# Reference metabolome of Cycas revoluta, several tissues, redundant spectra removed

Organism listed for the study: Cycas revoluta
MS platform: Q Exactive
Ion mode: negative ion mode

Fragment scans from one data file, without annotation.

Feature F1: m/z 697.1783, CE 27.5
ions = [(59.0139,100),(121.0295,3)]

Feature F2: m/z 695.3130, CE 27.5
ions = [(59.0139,100),(78.9590,6),(116.9287,3),(695.3140,28)]

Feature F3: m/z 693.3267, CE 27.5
ions = [(61.9884,17),(80.0436,14),(122.1460,16),(209.1187,92),(211.1344,100),(604.9231,17),(664.3376,16),(693.3258,19)]

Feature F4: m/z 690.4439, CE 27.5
ions = [(59.0138,2),(61.9883,100)]

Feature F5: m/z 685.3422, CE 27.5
ions = [(99.9258,100),(100.9338,5),(115.9208,98),(116.9286,90),(389.1081,6),(392.0330,4),(403.0861,7),(542.4183,4),(549.9037,4),(667.3228,11),(685.3403,40)]

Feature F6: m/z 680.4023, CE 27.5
ions = [(61.9883,100),(307.1938,2),(309.2088,2)]

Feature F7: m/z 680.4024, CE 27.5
ions = [(61.9883,100)]

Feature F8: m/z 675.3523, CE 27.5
ions = [(59.0139,100),(79.3072,10),(129.9573,12),(134.2833,12),(257.5017,12),(293.5443,12)]

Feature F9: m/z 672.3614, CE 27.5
ions = [(61.9883,100)]

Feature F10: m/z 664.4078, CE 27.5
ions = [(61.9883,100)]

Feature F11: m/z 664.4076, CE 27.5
ions = [(61.9883,100)]

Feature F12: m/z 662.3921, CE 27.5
ions = [(61.9883,100)]
